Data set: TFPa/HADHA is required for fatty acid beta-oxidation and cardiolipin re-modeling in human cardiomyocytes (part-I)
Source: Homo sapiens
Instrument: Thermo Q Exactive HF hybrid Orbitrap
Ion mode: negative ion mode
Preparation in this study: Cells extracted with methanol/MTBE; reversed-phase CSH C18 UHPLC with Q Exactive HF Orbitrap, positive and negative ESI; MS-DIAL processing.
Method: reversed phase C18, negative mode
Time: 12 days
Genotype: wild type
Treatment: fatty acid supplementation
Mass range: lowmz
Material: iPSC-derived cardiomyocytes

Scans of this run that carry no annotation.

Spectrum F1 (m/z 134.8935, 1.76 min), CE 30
82.9397 / 0.015
83.9571 / 0.015
85.1122 / 0.015
87.0502 / 0.015
134.8936 / 1.000

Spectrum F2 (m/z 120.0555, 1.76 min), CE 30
79.0290 / 0.070
120.0556 / 1.000

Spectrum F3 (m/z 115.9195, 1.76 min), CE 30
78.9735 / 0.106
89.0132 / 0.872
99.9242 / 0.107
115.9196 / 1.000

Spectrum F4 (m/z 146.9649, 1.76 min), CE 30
79.8143 / 0.894
90.6985 / 1.000
92.6622 / 0.899

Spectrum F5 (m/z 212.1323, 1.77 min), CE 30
92.0492 / 0.287
134.0267 / 0.062
136.0426 / 0.195
141.0005 / 0.294
146.0965 / 0.417
148.1122 / 1.000
156.0114 / 0.206

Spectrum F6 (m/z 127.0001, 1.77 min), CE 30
80.6905 / 1.000
92.2857 / 0.871
112.0216 / 0.868
113.9110 / 0.894
117.6920 / 0.933

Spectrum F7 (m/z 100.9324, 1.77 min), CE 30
99.9246 / 0.777
100.9323 / 1.000
100.9665 / 0.017
101.2533 / 0.014

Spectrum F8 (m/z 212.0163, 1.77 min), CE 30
92.0493 / 0.278
134.0270 / 0.054
136.0426 / 0.236
141.0004 / 0.327
146.0964 / 0.539
148.1122 / 1.000
156.0114 / 0.198

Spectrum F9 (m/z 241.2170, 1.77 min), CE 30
115.9191 / 0.012
125.8620 / 0.006
132.9808 / 0.008
235.0540 / 0.006
241.2171 / 1.000

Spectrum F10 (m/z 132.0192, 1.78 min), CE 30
77.0132 / 0.931
91.0289 / 1.000
111.8605 / 0.225

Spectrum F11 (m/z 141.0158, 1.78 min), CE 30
99.0821 / 0.224
119.8333 / 0.215
141.0190 / 1.000

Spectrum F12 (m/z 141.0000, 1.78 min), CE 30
100.8675 / 0.972
130.9377 / 1.000

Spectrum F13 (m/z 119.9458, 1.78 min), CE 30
90.6903 / 1.000
110.2073 / 0.888

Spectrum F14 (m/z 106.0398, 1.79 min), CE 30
79.0285 / 0.027
81.0452 / 0.023
94.8749 / 0.025
106.0399 / 1.000

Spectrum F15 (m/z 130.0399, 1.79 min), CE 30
76.0612 / 0.079
89.0131 / 0.187
103.0293 / 0.102
130.0398 / 1.000

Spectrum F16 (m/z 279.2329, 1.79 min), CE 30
279.1604 / 0.011
279.2330 / 1.000

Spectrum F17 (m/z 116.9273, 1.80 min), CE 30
90.0086 / 0.011
99.9246 / 0.223
116.9272 / 1.000

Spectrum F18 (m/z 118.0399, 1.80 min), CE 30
91.0290 / 0.503
100.9249 / 0.343
118.0401 / 1.000

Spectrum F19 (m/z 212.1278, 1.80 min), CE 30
92.0493 / 0.291
134.0270 / 0.050
136.0425 / 0.219
141.0005 / 0.305
146.0965 / 0.458
148.1122 / 1.000
156.0115 / 0.225
212.1239 / 0.103

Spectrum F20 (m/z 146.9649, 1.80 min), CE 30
78.2591 / 1.000
95.5146 / 0.843
111.0683 / 0.853
139.1965 / 0.916

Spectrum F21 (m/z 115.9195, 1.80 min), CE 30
89.0132 / 1.000
99.9246 / 0.204
115.9194 / 0.994

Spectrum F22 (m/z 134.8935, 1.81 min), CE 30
75.8018 / 0.011
82.3291 / 0.011
99.9247 / 0.015
111.7778 / 0.011
131.7424 / 0.011
134.8936 / 1.000

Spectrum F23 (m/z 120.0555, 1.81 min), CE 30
91.1523 / 0.042
91.6328 / 0.049
95.6681 / 0.051
118.1824 / 0.043
120.0556 / 1.000

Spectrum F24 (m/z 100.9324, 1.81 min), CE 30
86.9440 / 0.011
100.9323 / 1.000

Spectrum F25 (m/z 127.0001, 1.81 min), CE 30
77.2371 / 0.851
77.5455 / 0.943
79.7316 / 0.957
84.3361 / 1.000
84.5699 / 0.975

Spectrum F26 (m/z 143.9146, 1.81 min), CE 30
99.9245 / 1.000
143.9145 / 0.139

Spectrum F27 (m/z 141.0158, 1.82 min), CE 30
89.5507 / 0.765
97.7180 / 0.745
114.0085 / 1.000

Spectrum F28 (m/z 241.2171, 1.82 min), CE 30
115.9194 / 0.006
129.0316 / 0.005
241.2172 / 1.000

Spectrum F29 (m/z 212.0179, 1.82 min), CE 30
92.0493 / 0.290
134.0269 / 0.055
136.0427 / 0.203
141.0005 / 0.332
146.0965 / 0.429
148.1122 / 1.000
156.0113 / 0.222
212.0157 / 0.060

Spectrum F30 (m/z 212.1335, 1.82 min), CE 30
92.0494 / 0.267
134.0271 / 0.059
136.0426 / 0.181
141.0006 / 0.308
146.0965 / 0.410
148.1122 / 1.000
156.0114 / 0.176

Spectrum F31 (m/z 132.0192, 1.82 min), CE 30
77.0131 / 1.000
88.9171 / 0.500
89.1258 / 0.514
91.0290 / 0.833
132.0193 / 0.874

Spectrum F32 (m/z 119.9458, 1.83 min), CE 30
72.8113 / 0.770
77.8373 / 0.795
106.0363 / 0.924
106.5901 / 1.000

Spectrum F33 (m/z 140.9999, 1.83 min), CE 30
113.0918 / 1.000

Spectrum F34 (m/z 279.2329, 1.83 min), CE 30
279.1589 / 0.010
279.2329 / 1.000

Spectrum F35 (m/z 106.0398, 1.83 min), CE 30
90.7900 / 0.024
106.0398 / 1.000

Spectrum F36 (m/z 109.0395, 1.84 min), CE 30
82.0285 / 0.543
89.0227 / 0.105
109.0396 / 1.000

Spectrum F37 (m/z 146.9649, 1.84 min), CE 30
78.1627 / 0.882
88.9997 / 0.982
133.2849 / 1.000

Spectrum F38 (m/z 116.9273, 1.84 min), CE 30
90.0080 / 0.020
99.9246 / 0.207
116.9272 / 1.000

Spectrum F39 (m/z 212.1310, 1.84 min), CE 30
92.0493 / 0.275
134.0270 / 0.063
136.0427 / 0.225
141.0005 / 0.341
146.0965 / 0.462
148.1122 / 1.000
156.0116 / 0.184

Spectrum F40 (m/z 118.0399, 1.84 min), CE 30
91.0289 / 0.410
100.9247 / 0.375
118.0396 / 1.000

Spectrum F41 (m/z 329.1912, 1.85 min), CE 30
141.0159 / 0.049
141.0516 / 0.005
204.9701 / 0.014
246.8980 / 0.020
246.9811 / 0.034
313.1597 / 0.033
314.1681 / 0.079
329.1913 / 1.000

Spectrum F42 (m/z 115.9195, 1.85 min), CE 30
89.0132 / 0.507
99.9247 / 0.152
115.9196 / 1.000

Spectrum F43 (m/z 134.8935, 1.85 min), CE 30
93.9346 / 0.014
106.5339 / 0.016
130.5171 / 0.016
134.8936 / 1.000

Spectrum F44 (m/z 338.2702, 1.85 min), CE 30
78.6603 / 0.752
102.6851 / 0.962
149.1605 / 0.783
187.5064 / 0.811
200.1160 / 0.815
220.7235 / 1.000
220.7437 / 0.834

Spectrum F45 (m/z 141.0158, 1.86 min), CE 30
87.2300 / 0.419
91.2551 / 0.465
92.1756 / 0.382
141.0194 / 1.000

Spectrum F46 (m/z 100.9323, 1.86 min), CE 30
98.9978 / 0.010
100.9323 / 1.000

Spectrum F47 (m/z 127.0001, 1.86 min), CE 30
70.0842 / 0.941
72.8951 / 0.989
73.0307 / 0.898
75.0113 / 0.961
75.9950 / 0.872
76.9508 / 0.841
77.0215 / 0.874
77.9272 / 0.897
78.1038 / 1.000
85.0085 / 0.884
97.0417 / 0.902
107.0152 / 0.818
115.0675 / 0.974
119.0858 / 0.879

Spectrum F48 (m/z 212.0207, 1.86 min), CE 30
92.0493 / 0.314
136.0425 / 0.218
141.0004 / 0.295
146.0965 / 0.455
148.1122 / 1.000
156.0115 / 0.232

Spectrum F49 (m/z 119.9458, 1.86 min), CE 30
103.6520 / 1.000
106.2266 / 0.867

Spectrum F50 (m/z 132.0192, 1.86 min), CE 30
77.0133 / 0.996
91.0293 / 1.000
106.7629 / 0.219
129.2089 / 0.204

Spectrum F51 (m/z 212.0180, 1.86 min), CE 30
92.0493 / 0.270
134.0269 / 0.055
136.0428 / 0.224
141.0006 / 0.270
146.0965 / 0.404
148.1122 / 1.000
156.0115 / 0.207

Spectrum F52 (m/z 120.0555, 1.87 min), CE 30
79.0283 / 0.065
120.0555 / 1.000

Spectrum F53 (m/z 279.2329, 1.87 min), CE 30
279.2330 / 1.000
279.3048 / 0.012

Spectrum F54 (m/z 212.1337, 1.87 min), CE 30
92.0493 / 0.292
134.0267 / 0.063
136.0429 / 0.186
141.0004 / 0.299
146.0964 / 0.433
148.1121 / 1.000
156.0116 / 0.188

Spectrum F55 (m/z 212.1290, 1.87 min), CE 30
92.0493 / 0.339
134.0269 / 0.064
136.0427 / 0.213
141.0004 / 0.316
146.0966 / 0.438
148.1122 / 1.000
156.0117 / 0.202

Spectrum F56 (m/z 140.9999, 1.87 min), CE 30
141.0195 / 1.000
141.0445 / 0.458

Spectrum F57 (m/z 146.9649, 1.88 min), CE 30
84.1358 / 0.858
101.9697 / 1.000
104.8505 / 0.938
106.1256 / 0.896
136.3388 / 0.976

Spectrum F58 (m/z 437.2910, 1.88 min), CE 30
100.0102 / 0.697
125.9575 / 0.743
220.2290 / 1.000
420.8072 / 0.837

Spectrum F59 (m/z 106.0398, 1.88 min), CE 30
106.0398 / 1.000

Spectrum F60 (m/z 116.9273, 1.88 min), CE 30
90.0084 / 0.010
99.9246 / 0.216
116.9272 / 1.000

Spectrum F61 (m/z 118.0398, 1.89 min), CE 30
72.0445 / 0.072
85.1088 / 0.082
91.0288 / 0.468
100.9245 / 0.328
118.0397 / 1.000

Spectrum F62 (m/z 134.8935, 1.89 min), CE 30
118.3620 / 0.015
134.8936 / 1.000

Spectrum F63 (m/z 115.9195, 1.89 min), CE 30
89.0133 / 0.794
99.9241 / 0.152
115.9196 / 1.000
